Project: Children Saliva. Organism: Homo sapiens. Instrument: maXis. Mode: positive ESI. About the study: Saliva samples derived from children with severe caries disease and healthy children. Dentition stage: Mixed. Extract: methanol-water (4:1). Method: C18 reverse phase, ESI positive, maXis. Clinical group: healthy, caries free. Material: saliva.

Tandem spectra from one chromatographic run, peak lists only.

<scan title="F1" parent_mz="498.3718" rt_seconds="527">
<m_z>215.0817 271.1454 159.0210 439.3329 440.3494 475.3990 160.0243 216.0835 159.0566 441.3352 229.1141 95.0583 478.4544 121.0157 456.3273 140.0286 272.1390 99.0831 180.1699 440.4561 119.0164 356.2861</m_z>
<y>1.000 0.627 0.624 0.456 0.101 0.095 0.089 0.053 0.049 0.047 0.041 0.041 0.040 0.039 0.037 0.035 0.035 0.033 0.033 0.032 0.032 0.031</y>
</scan>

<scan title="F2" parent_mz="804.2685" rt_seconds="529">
<m_z>804.2700 446.1178 769.3897 181.1986 753.4985 283.1780 801.5539 801.7167 281.0501 371.1040 801.4336 357.0666 617.1211 505.1159 497.3685 178.9948 224.9865 535.9619 638.5698 429.0915 802.7258 348.1318</m_z>
<y>1.000 0.283 0.214 0.210 0.206 0.183 0.160 0.154 0.152 0.152 0.139 0.135 0.127 0.121 0.119 0.116 0.114 0.112 0.112 0.104 0.104 0.102</y>
</scan>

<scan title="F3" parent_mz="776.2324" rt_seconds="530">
<m_z>371.1000 355.0678 445.1193 429.0936 772.6721 299.0583 281.0518 356.0710 266.9971 341.0173 372.1002 223.0624 198.9718 269.0054 519.1425 773.6653 373.0701 182.9763 359.0292 503.1123 225.0547 239.0929</m_z>
<y>1.000 0.590 0.570 0.438 0.415 0.386 0.347 0.347 0.326 0.296 0.269 0.219 0.212 0.199 0.198 0.181 0.180 0.167 0.165 0.163 0.162 0.162</y>
</scan>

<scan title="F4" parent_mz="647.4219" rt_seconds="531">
<m_z>647.4252 645.3690 644.5211 368.1247 645.5035 535.3179 345.1611 423.1765 291.0826 367.1074 591.3431 535.2936 644.5683 627.5881 299.2993 133.0897 411.2949 98.9869 604.3540 426.1848 645.5913 459.4141</m_z>
<y>1.000 0.177 0.156 0.104 0.094 0.092 0.087 0.087 0.082 0.079 0.077 0.072 0.072 0.060 0.055 0.053 0.051 0.049 0.049 0.048 0.048 0.047</y>
</scan>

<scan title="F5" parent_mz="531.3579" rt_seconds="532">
<m_z>529.4625 115.1054 123.1189 291.2039 365.1580 171.0457 306.1369 473.3508 363.2290 177.0178 209.1869 185.1959 109.1040 313.2366 463.3413 153.1611 413.3823 473.3178 529.3491 289.2103 345.3346 259.2057</m_z>
<y>1.000 0.315 0.270 0.262 0.262 0.260 0.260 0.252 0.242 0.232 0.214 0.201 0.198 0.188 0.186 0.183 0.178 0.171 0.171 0.168 0.165 0.137</y>
</scan>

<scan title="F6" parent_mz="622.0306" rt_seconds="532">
<m_z>622.0364 511.2730 313.3127 477.9904 455.1971 246.9145 413.9796 117.0900 567.3254 455.2193 619.5889 255.2606 267.9413 399.1386 529.5030 393.9746 175.1312 190.1003 329.9507 313.2533 287.9658 343.0759</m_z>
<y>1.000 0.170 0.129 0.118 0.112 0.108 0.104 0.098 0.092 0.088 0.086 0.084 0.078 0.076 0.066 0.061 0.059 0.059 0.059 0.058 0.056 0.056</y>
</scan>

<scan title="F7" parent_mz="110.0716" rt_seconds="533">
<m_z>110.0715 90.5070</m_z>
<y>1.000 0.080</y>
</scan>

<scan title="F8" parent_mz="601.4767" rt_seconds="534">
<m_z>601.4852 177.0857 207.0980 569.4352 345.2093 475.2893 179.0024 313.2369 363.1736 228.9983 283.1512 213.0125 178.0915 253.1364 539.4122 212.9966 493.3880 281.1039 215.0034 299.0759 413.2358 230.0055</m_z>
<y>1.000 0.948 0.730 0.528 0.462 0.408 0.363 0.322 0.295 0.286 0.286 0.211 0.189 0.184 0.178 0.173 0.167 0.165 0.156 0.149 0.140 0.137</y>
</scan>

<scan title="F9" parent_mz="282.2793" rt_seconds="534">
<m_z>282.2834 125.1338 111.1141 97.1005 198.0833 267.2586 156.0980 187.1177 221.9508</m_z>
<y>1.000 0.264 0.230 0.191 0.188 0.185 0.159 0.141 0.117</y>
</scan>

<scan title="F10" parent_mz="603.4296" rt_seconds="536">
<m_z>601.4825 601.5604 179.0007 601.3965 197.0016 475.3016 180.9763 177.0875 194.9935 242.2136 251.0446 259.2251 164.9828 363.1706 228.9968 569.4305 563.3647 471.4650 145.0489 236.2086 275.1996 195.2171</m_z>
<y>1.000 0.346 0.295 0.276 0.263 0.251 0.228 0.211 0.205 0.196 0.196 0.193 0.189 0.186 0.159 0.156 0.154 0.151 0.148 0.142 0.137 0.136</y>
</scan>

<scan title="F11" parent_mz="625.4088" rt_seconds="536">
<m_z>625.4082 622.0226 623.3819 623.5311 256.2703 623.0313 255.2673 314.3130 622.5312 385.2065 198.2293 113.1294 117.0894 335.2219 175.1323 87.0339 195.2168 313.3081 267.1614 141.1578 115.0837 425.2884</m_z>
<y>1.000 0.898 0.779 0.581 0.502 0.309 0.288 0.252 0.252 0.240 0.238 0.224 0.219 0.217 0.214 0.193 0.181 0.178 0.174 0.172 0.164 0.160</y>
</scan>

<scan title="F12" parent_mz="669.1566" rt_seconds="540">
<m_z>355.0677 371.1028 372.1008 356.0716 281.0519 266.9992 223.0648 299.0613 285.0085 357.0647 429.0904 430.0921 297.0800 341.0167 359.0312 360.0356 373.0813 373.0996 300.0622 283.0458 138.1035 282.0546</m_z>
<y>1.000 0.525 0.323 0.313 0.271 0.267 0.246 0.236 0.189 0.181 0.153 0.150 0.129 0.093 0.093 0.091 0.079 0.078 0.074 0.067 0.065 0.060</y>
</scan>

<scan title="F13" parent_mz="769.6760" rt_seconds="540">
<m_z>769.6721 178.9992 229.0009 180.9962 164.9855 194.9932 197.0064 210.9897 213.0039 281.1088 214.9825 263.0890 195.9925 435.2752 436.2903 215.0075 449.2914 249.0788 766.8181 198.9944 180.0015 214.0018</m_z>
<y>1.000 0.183 0.079 0.076 0.073 0.069 0.068 0.053 0.050 0.044 0.041 0.040 0.039 0.035 0.035 0.035 0.034 0.034 0.033 0.031 0.031 0.029</y>
</scan>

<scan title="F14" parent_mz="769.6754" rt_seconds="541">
<m_z>769.6729 179.0008 194.9949 197.0103 164.9856 228.9994 213.0050 195.9942 180.9791 249.0831 449.2998 214.9848 198.9856 517.3930 281.1069 435.2785 297.1113 210.9871 267.0897 283.0824 176.9859 166.9815</m_z>
<y>1.000 0.275 0.174 0.122 0.099 0.094 0.062 0.054 0.052 0.042 0.036 0.032 0.029 0.028 0.028 0.027 0.027 0.025 0.025 0.021 0.020 0.018</y>
</scan>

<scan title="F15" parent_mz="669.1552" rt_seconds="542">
<m_z>355.0696 371.1006 356.0718 299.0616 223.0620 372.1042 429.0883 357.0664 373.0809 297.0837 285.0133 281.0510 266.9992 301.0592 430.0919 225.0417 298.0828 341.0296 239.0989 322.0760 342.0265 447.0899</m_z>
<y>1.000 0.607 0.240 0.208 0.200 0.198 0.179 0.174 0.126 0.118 0.114 0.112 0.106 0.085 0.064 0.055 0.051 0.051 0.050 0.048 0.042 0.042</y>
</scan>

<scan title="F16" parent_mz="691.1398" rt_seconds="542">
<m_z>691.1362 357.0652 358.0746 225.0357 223.0648 371.0978 689.2004 575.5037 284.0481 374.0763 689.5005 148.0870 224.0636 342.9855 282.0532 283.0584 238.2713 312.0248 189.1087 365.0137 297.0804 149.0432</m_z>
<y>1.000 0.078 0.067 0.066 0.056 0.053 0.048 0.044 0.044 0.037 0.036 0.035 0.033 0.032 0.031 0.031 0.030 0.030 0.030 0.030 0.029 0.026</y>
</scan>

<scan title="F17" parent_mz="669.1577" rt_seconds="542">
<m_z>355.0699 371.1013 356.0700 223.0625 297.0819 299.0587 281.0496 266.9946 429.0856 372.1006 373.0912 225.0407 285.0084 359.0276 224.0643 300.0584 283.0442 282.0526 430.0868 357.0676 226.0406 265.0185</m_z>
<y>1.000 0.540 0.351 0.303 0.294 0.266 0.264 0.212 0.186 0.176 0.140 0.106 0.105 0.102 0.091 0.090 0.087 0.078 0.076 0.070 0.062 0.054</y>
</scan>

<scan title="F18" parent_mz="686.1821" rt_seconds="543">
<m_z>355.0701 686.1884 371.1043 223.0646 299.0620 356.0681 372.1012 373.0906 281.0518 225.0508 207.0334 300.0603 224.0680 429.0934 341.0177 297.0810 266.9947 357.0764 285.0070 431.0852 361.0241 284.0523</m_z>
<y>1.000 0.883 0.572 0.518 0.495 0.372 0.352 0.335 0.315 0.299 0.290 0.278 0.276 0.253 0.222 0.201 0.186 0.169 0.142 0.113 0.104 0.096</y>
</scan>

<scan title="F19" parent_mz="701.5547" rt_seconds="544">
<m_z>701.5464 699.5582 499.4481 261.0379 699.6104 488.2979 564.4015 637.4668 604.5069 698.6138 233.0393 257.1770 310.2286 589.2972 681.5776 355.0733 699.5219 699.4184 385.2251 371.0963 643.5428 371.1517</m_z>
<y>1.000 0.026 0.019 0.018 0.017 0.014 0.014 0.013 0.012 0.012 0.012 0.011 0.011 0.011 0.011 0.010 0.009 0.009 0.009 0.009 0.009 0.008</y>
</scan>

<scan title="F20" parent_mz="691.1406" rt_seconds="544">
<m_z>691.1375 689.1801 422.3802 355.0632 372.1029 375.0778 303.1960 127.1517 225.0683 521.3005 689.3702 225.0389 357.0596 124.0771 132.1020 238.0535 359.0637 300.0598 341.0281 688.4652 285.0074 657.5763</m_z>
<y>1.000 0.505 0.357 0.313 0.302 0.294 0.275 0.258 0.256 0.217 0.203 0.198 0.195 0.179 0.179 0.170 0.170 0.162 0.162 0.157 0.154 0.146</y>
</scan>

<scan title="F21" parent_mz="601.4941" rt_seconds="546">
<m_z>297.0984 599.4192 555.4055 197.0122 194.9898 229.0016 449.2950 263.1031 599.4810 215.1484 121.1048 530.5061 289.0884 544.3718 563.4487 297.1928 230.9911 319.1893 344.2386 583.4758 229.9907 179.1211</m_z>
<y>1.000 0.960 0.920 0.858 0.824 0.778 0.716 0.693 0.591 0.523 0.494 0.494 0.489 0.483 0.483 0.472 0.466 0.460 0.460 0.460 0.454 0.438</y>
</scan>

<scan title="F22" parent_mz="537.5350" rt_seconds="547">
<m_z>282.2780 537.5301 299.3094 283.2809 535.4160 281.2918 251.0345 348.2088 515.3666 297.2365 124.0133 535.3718 310.3009 95.0846 519.4669 483.4885 293.1957 300.3143 103.9878 126.0047 132.9374 445.4574</m_z>
<y>1.000 0.841 0.291 0.192 0.146 0.131 0.070 0.068 0.066 0.060 0.058 0.058 0.055 0.050 0.050 0.047 0.046 0.045 0.043 0.043 0.042 0.039</y>
</scan>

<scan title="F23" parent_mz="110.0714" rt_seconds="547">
<m_z>110.0717 109.0740 110.0355 109.1027 110.1381</m_z>
<y>1.000 0.775 0.148 0.134 0.042</y>
</scan>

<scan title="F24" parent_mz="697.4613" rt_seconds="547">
<m_z>697.4517 679.4397 166.0985 623.3826 455.1982 694.6223 369.0939 313.3137 281.0490 109.1027 652.4520 679.5621 165.0820 252.9759 475.2800 694.5287 695.5510 651.4618 178.9940 583.3177 567.3073 168.1097</m_z>
<y>1.000 0.487 0.420 0.401 0.291 0.291 0.280 0.268 0.266 0.249 0.249 0.249 0.235 0.233 0.226 0.217 0.217 0.212 0.208 0.205 0.203 0.200</y>
</scan>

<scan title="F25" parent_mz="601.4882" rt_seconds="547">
<m_z>601.4883 599.4232 267.0872 532.4058 164.9867 194.9951 531.4053 123.1222 599.4785 419.4201 533.4003 583.4225 291.2007 499.4438 105.0003 281.0637 124.0863 599.6113 162.9697 265.0740 599.5303 138.0951</m_z>
<y>1.000 0.370 0.277 0.239 0.220 0.213 0.205 0.188 0.154 0.149 0.148 0.130 0.124 0.124 0.117 0.115 0.114 0.114 0.111 0.110 0.109 0.102</y>
</scan>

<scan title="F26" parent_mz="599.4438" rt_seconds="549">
<m_z>164.9819 531.4167 355.2811 83.0585 247.0183 267.1018 228.1494 329.1731 178.9993 472.2580 197.0070 127.1099 268.0916 304.2191 345.1546 583.4316 531.5025 414.2426 249.0830 125.0815 281.1028 597.4448</m_z>
<y>1.000 0.476 0.415 0.362 0.362 0.358 0.342 0.342 0.337 0.333 0.329 0.317 0.313 0.313 0.313 0.309 0.297 0.272 0.268 0.264 0.260 0.260</y>
</scan>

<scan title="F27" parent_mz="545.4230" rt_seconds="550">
<m_z>545.4210 363.2078 123.0135 105.0005 273.1947 291.1970 287.2034 190.9946 282.2472 111.1150 177.0186 479.4051 127.1438 293.1926 124.1175 197.0233 305.2104 360.2483 472.3979 111.0807 359.2215 126.0115</m_z>
<y>1.000 0.548 0.469 0.418 0.228 0.200 0.198 0.192 0.177 0.169 0.168 0.162 0.156 0.154 0.145 0.143 0.141 0.141 0.128 0.126 0.126 0.124</y>
</scan>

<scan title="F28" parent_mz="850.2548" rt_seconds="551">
<m_z>371.1023 807.9960 355.0725 356.0619 266.9957 341.0167 445.0983 299.0608 372.1035 223.0520 430.0831 359.0251 281.0495 285.0111 453.1104 268.0004 850.2533 809.0386 437.2815 382.1138 301.0699 149.0453</m_z>
<y>1.000 0.779 0.555 0.392 0.304 0.280 0.280 0.261 0.260 0.253 0.251 0.245 0.231 0.201 0.195 0.183 0.183 0.173 0.171 0.163 0.155 0.153</y>
</scan>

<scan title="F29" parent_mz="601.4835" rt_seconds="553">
<m_z>601.4871 599.4104 180.0002 583.4315 599.5056 179.0026 529.4836 526.3591 279.0843 157.1186 469.2759 195.0023 531.4000 401.2223 249.0782 352.1950 459.2643 220.1341 205.1615 280.2079 361.3349 180.9967</m_z>
<y>1.000 0.670 0.503 0.497 0.403 0.330 0.289 0.252 0.234 0.226 0.214 0.210 0.193 0.177 0.171 0.169 0.167 0.165 0.159 0.157 0.155 0.151</y>
</scan>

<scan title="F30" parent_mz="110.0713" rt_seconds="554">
<m_z>110.0686 109.0782 109.1005 110.1282</m_z>
<y>1.000 0.491 0.165 0.033</y>
</scan>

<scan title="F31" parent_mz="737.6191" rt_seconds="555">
<m_z>117.0905 255.2664 313.3168 737.6140 197.2284 671.6248 371.3599 429.3998 85.1000 612.9055 141.1655 159.1414 101.0784 109.1001 127.1518 680.5874 155.1816 433.2646 733.9904 348.1519 735.4892 315.3138</m_z>
<y>1.000 1.000 0.996 0.892 0.789 0.469 0.432 0.423 0.407 0.390 0.386 0.361 0.353 0.349 0.349 0.344 0.340 0.320 0.320 0.311 0.311 0.307</y>
</scan>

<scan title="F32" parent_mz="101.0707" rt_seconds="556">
<m_z>101.0719 100.1148 100.0789 101.1124</m_z>
<y>1.000 0.105 0.100 0.089</y>
</scan>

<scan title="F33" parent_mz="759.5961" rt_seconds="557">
<m_z>759.5970 284.2990 606.7691 377.3280 163.0772 666.5499 672.0356 117.0907 741.1592 605.1956 601.4954 717.4169 745.5804 757.5600 239.0069 453.3667 704.3765 737.4685 705.5263 323.0974 756.7941 543.4317</m_z>
<y>1.000 0.025 0.023 0.022 0.021 0.016 0.015 0.015 0.013 0.013 0.012 0.012 0.012 0.012 0.011 0.011 0.011 0.011 0.011 0.010 0.010 0.010</y>
</scan>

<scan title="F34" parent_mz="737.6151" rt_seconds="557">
<m_z>255.2688 313.3080 314.3139 371.3562 112.1184 601.3752 689.5216 97.1028 373.2887 371.1517 507.2296 134.0718 158.1230 372.3527 225.1085 440.1889 127.1474 735.5168 607.3766 602.3735 734.7548 233.1747</m_z>
<y>1.000 0.923 0.567 0.559 0.482 0.450 0.410 0.396 0.396 0.369 0.329 0.324 0.324 0.324 0.320 0.320 0.315 0.306 0.275 0.261 0.257 0.248</y>
</scan>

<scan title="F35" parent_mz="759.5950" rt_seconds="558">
<m_z>759.5955 150.1300 757.5750 196.9714 297.2762 153.0976 728.1478 718.4661 509.3064 203.0865 756.8104 314.9644 231.1598 331.1877 205.1582 655.5068 455.2412 756.6231 441.2474 574.1893 679.4703 698.0287</m_z>
<y>1.000 0.048 0.047 0.043 0.038 0.038 0.036 0.036 0.035 0.032 0.032 0.031 0.030 0.030 0.028 0.027 0.026 0.024 0.024 0.024 0.024 0.023</y>
</scan>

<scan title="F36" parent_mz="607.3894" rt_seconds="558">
<m_z>607.3892 495.2595 551.3319 439.2026 327.0785 591.5009 552.3154 496.2746 383.1415 440.2042 605.4694 605.3677 537.4142 363.1537 551.2880 605.4222 253.0312 274.7788 541.2167 165.0849 385.1492 552.3502</m_z>
<y>1.000 0.352 0.304 0.168 0.164 0.146 0.135 0.126 0.121 0.117 0.117 0.113 0.110 0.104 0.102 0.101 0.093 0.092 0.092 0.091 0.088 0.087</y>
</scan>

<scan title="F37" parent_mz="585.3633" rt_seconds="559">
<m_z>585.3592 345.1538 313.1819 263.1958 471.2942 582.4605 314.1833 157.1509 347.1731 415.2316 357.2826 115.0779 566.4652 421.2301 174.1284 530.4869 331.1851 472.3055 217.0531 312.1745 578.3228 284.2598</m_z>
<y>1.000 0.214 0.171 0.062 0.053 0.050 0.046 0.036 0.034 0.033 0.027 0.025 0.024 0.024 0.023 0.023 0.022 0.022 0.022 0.021 0.021 0.020</y>
</scan>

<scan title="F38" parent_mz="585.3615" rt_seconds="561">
<m_z>585.3622 313.1831 345.1515 314.1892 583.4597 263.1944 312.1757 315.1729 123.0885 265.2085 415.2489 582.4489 346.1549 304.2314 354.1999 530.3691 401.3160 565.3802 101.0680 338.2922 299.0607 347.1547</m_z>
<y>1.000 0.306 0.211 0.102 0.069 0.044 0.039 0.037 0.035 0.033 0.030 0.029 0.028 0.027 0.026 0.026 0.024 0.023 0.023 0.021 0.021 0.021</y>
</scan>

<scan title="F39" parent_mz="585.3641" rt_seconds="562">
<m_z>585.3583 306.1214 474.3142 313.1821 514.4654 123.1166 582.5038 122.1003 475.3090 111.1184 109.1002 227.2123 97.0688 249.2546 326.9941 345.0683 377.3729 519.3715 346.1515 229.0025 314.1838 476.3394</m_z>
<y>1.000 0.339 0.325 0.280 0.235 0.209 0.206 0.204 0.202 0.192 0.155 0.144 0.112 0.112 0.112 0.112 0.112 0.109 0.105 0.104 0.100 0.098</y>
</scan>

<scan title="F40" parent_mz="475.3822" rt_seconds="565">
<m_z>120.9953 289.1792 102.9834 475.3878 111.1181 97.0994 85.0998 122.9896 169.1937 83.0863 307.1979 162.0242 103.9822 139.0069 290.1913 112.1202 95.0855 99.1198 308.2024 121.9961 152.9992 149.0219</m_z>
<y>1.000 0.152 0.138 0.124 0.093 0.089 0.079 0.067 0.061 0.049 0.048 0.043 0.035 0.032 0.032 0.024 0.024 0.024 0.023 0.020 0.020 0.020</y>
</scan>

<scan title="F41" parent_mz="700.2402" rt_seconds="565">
<m_z>355.0683 371.1013 372.0989 445.1158 645.3724 356.0659 373.0993 223.0655 297.0813 281.0532 224.0615 429.0816 266.9995 646.3771 447.1144 686.3902 446.1221 519.1309 225.0444 448.1368 360.0273 175.0759</m_z>
<y>1.000 1.000 0.767 0.527 0.488 0.451 0.387 0.366 0.326 0.290 0.228 0.222 0.209 0.199 0.186 0.173 0.143 0.141 0.136 0.131 0.129 0.125</y>
</scan>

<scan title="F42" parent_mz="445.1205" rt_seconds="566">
<m_z>359.0284 429.0890 341.0116 324.9969 431.0931 430.0904 82.9869 109.1013 404.3478 99.0971 150.0442 326.9629 362.0240 149.0667 190.9977 207.0298 149.0454 252.9766 343.0298 430.0607 191.1720 279.1255</m_z>
<y>1.000 0.907 0.338 0.280 0.265 0.239 0.232 0.223 0.195 0.193 0.193 0.187 0.187 0.180 0.180 0.178 0.158 0.150 0.150 0.147 0.145 0.139</y>
</scan>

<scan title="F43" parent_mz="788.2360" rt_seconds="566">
<m_z>788.2332 785.6142 786.1893 326.9683 429.0847 520.1226 190.0692 784.8720 449.2835 297.0895 784.7628 341.0183 750.5641 769.6628 283.0519 342.0274 299.2369 268.0048 387.9431 629.3652 786.5936 181.9825</m_z>
<y>1.000 0.470 0.376 0.350 0.350 0.321 0.316 0.303 0.282 0.265 0.265 0.256 0.256 0.244 0.239 0.239 0.231 0.214 0.209 0.209 0.209 0.205</y>
</scan>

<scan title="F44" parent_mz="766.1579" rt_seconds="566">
<m_z>766.1539 178.9973 373.0951 267.9955 763.2035 223.0662 358.0704 372.0988 299.0681 764.1840 164.9785 213.0054 281.1000 601.4852 180.9955 357.0686 762.2017 356.0666 197.0089 285.0087 195.0023 209.0339</m_z>
<y>1.000 0.151 0.131 0.097 0.083 0.076 0.075 0.074 0.073 0.066 0.060 0.059 0.059 0.057 0.056 0.055 0.051 0.050 0.048 0.046 0.045 0.043</y>
</scan>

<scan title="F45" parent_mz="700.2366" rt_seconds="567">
<m_z>645.3698 297.0789 372.0988 355.0718 371.1046 646.3612 341.0189 357.0582 207.0154 445.1803 267.0033 152.0896 445.1131 344.0663 497.2696 519.1266 656.3976 441.2458 356.0715 430.0781 300.0600 213.0077</m_z>
<y>1.000 0.586 0.539 0.455 0.431 0.369 0.304 0.263 0.177 0.175 0.173 0.159 0.149 0.146 0.136 0.136 0.136 0.132 0.131 0.131 0.127 0.125</y>
</scan>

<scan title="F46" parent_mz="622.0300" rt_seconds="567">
<m_z>622.0266 455.1989 269.0289 421.8785 503.4825 115.0746 130.9990 111.1158 178.9816 619.4748 274.9300 351.9549 208.9519 399.1437 289.9318 511.2786 567.2624 620.4809 267.9416 344.0669 456.1658 539.9949</m_z>
<y>1.000 0.234 0.098 0.093 0.093 0.085 0.077 0.076 0.072 0.070 0.067 0.066 0.065 0.065 0.062 0.062 0.062 0.061 0.059 0.058 0.053 0.053</y>
</scan>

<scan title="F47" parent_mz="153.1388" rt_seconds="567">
<m_z>153.1369 107.0519 111.0524</m_z>
<y>1.000 0.189 0.149</y>
</scan>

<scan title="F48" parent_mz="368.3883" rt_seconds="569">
<m_z>368.3869 251.2441 109.1089 223.2103 355.0961 355.0401 268.2590 293.1656 366.3604 349.3392 147.1188 175.1484 366.2452 310.2502</m_z>
<y>1.000 0.066 0.058 0.052 0.052 0.041 0.041 0.040 0.039 0.038 0.034 0.034 0.033 0.029</y>
</scan>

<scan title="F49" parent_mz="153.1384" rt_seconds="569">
<m_z>153.1402 120.0413 94.0683</m_z>
<y>1.000 0.136 0.052</y>
</scan>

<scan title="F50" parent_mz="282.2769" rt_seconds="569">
<m_z>282.2784 240.2797 97.1013 95.0849 238.2127 239.9784 240.2305 243.8825 263.1544 265.1561 208.1687</m_z>
<y>1.000 0.210 0.146 0.121 0.110 0.099 0.097 0.095 0.086 0.081 0.074</y>
</scan>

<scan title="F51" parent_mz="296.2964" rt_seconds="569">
<m_z>296.2980 255.2830 255.0886 254.2772 235.2182</m_z>
<y>1.000 0.177 0.124 0.121 0.106</y>
</scan>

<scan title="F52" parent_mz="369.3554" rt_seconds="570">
<m_z>369.3506 111.1351 121.1016 355.0798 162.1407 285.0360 234.2361 201.1626 147.1134 111.1228 243.2152 271.2404 189.1644 151.1401 95.0833 355.1146 271.2229 207.2079 285.0070 356.0403</m_z>
<y>1.000 0.212 0.171 0.159 0.149 0.145 0.144 0.138 0.132 0.128 0.128 0.126 0.125 0.123 0.121 0.118 0.108 0.106 0.082 0.034</y>
</scan>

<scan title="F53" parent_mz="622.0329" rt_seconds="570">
<m_z>622.0276 477.9951 540.0087 153.1712 229.9205 558.0192 255.2031 228.9037 367.1933 173.9654 141.1615 288.0145 291.9394 475.9865 245.9399 269.9105 455.9753 294.9174 290.9227 604.2559 258.9865 298.9422</m_z>
<y>1.000 0.204 0.138 0.134 0.133 0.110 0.107 0.105 0.101 0.096 0.095 0.090 0.088 0.087 0.083 0.081 0.081 0.076 0.072 0.072 0.071 0.071</y>
</scan>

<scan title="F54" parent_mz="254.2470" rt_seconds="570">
<m_z>254.2453 142.1206 212.2479 107.0744 115.9635 111.0515</m_z>
<y>1.000 0.250 0.165 0.158 0.122 0.027</y>
</scan>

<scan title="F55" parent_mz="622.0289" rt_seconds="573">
<m_z>622.0328 619.5261 540.0036 332.9326 227.9270 487.0960 619.4419 336.9515 286.9457 270.9184 511.2974 289.9475 269.9465 248.9735 309.9418 391.9587 558.0066 207.9856 254.9302 605.4633 574.3951 373.9587</m_z>
<y>1.000 0.152 0.120 0.112 0.087 0.085 0.083 0.080 0.077 0.076 0.076 0.063 0.060 0.059 0.059 0.059 0.059 0.057 0.056 0.055 0.054 0.052</y>
</scan>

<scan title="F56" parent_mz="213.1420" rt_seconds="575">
<m_z>213.1445 177.1702 149.1290 195.1398</m_z>
<y>1.000 0.360 0.238 0.206</y>
</scan>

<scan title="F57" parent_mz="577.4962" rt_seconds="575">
<m_z>577.4938 517.4707 518.4803 138.1317 446.3958 519.4727 87.0786 247.0816 308.2997 575.4766 443.4219 128.9967 123.1194 460.4289 339.2385 574.9667 429.3892 448.3989 509.9895 418.3997 503.4482 511.7922</m_z>
<y>1.000 0.510 0.215 0.209 0.171 0.163 0.151 0.147 0.147 0.132 0.125 0.123 0.114 0.114 0.112 0.106 0.105 0.097 0.097 0.095 0.095 0.095</y>
</scan>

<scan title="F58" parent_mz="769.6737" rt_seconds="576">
<m_z>769.6754 178.9998 213.0089 164.9854 228.9985 180.9799 180.0017 194.9944 210.9877 418.2673 196.9733 263.0944 197.0126 249.0852 749.4266 281.1046 661.6421 178.1721 149.0411 216.9837 269.0750 231.0141</m_z>
<y>1.000 0.286 0.183 0.175 0.142 0.101 0.100 0.089 0.078 0.072 0.065 0.058 0.049 0.048 0.048 0.046 0.043 0.042 0.041 0.041 0.040 0.040</y>
</scan>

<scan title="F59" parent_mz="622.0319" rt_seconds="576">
<m_z>622.0327 352.9660 331.9508 619.4385 288.9288 558.0090 469.4212 384.2845 181.1245 539.9898 306.9389 619.5699 375.9839 249.9340 393.9707 272.9337 568.3296 330.9913 620.4240 164.9583 381.3202 392.9667</m_z>
<y>1.000 0.130 0.109 0.103 0.100 0.093 0.085 0.078 0.075 0.075 0.072 0.072 0.071 0.065 0.060 0.057 0.054 0.053 0.053 0.052 0.051 0.051</y>
</scan>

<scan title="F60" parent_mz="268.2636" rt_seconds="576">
<m_z>268.2664 125.1374 220.9511 98.1024</m_z>
<y>1.000 0.227 0.169 0.042</y>
</scan>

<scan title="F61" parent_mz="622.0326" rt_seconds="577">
<m_z>622.0291 349.9504 511.2612 311.9489 125.0953 186.9642 227.9241 393.9725 269.9387 455.9729 567.3358 619.6083 337.3586 414.9663 477.9786 403.2061 351.9561 605.4430 270.9182 539.9899 163.1442</m_z>
<y>1.000 0.117 0.112 0.109 0.099 0.096 0.088 0.088 0.086 0.077 0.072 0.072 0.071 0.069 0.066 0.064 0.061 0.059 0.058 0.042 0.019</y>
</scan>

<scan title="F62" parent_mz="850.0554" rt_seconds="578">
<m_z>808.0071 850.0647 847.7411 845.7697 846.5684 317.9348 693.9655 817.2243 475.3492 597.5142 175.9930 429.2176 471.9549 675.9797 832.6102 365.1730 308.9633 511.4934 664.5917 809.4240 765.2403 808.6913</m_z>
<y>1.000 0.729 0.406 0.354 0.299 0.287 0.276 0.264 0.260 0.244 0.232 0.220 0.205 0.201 0.201 0.193 0.177 0.177 0.146 0.087 0.071 0.051</y>
</scan>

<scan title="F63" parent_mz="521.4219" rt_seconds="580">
<m_z>521.4178 355.3061 239.2361 328.9697 400.9987 298.3453 479.7413 505.4538 137.0925</m_z>
<y>1.000 0.145 0.141 0.129 0.129 0.105 0.095 0.078 0.076</y>
</scan>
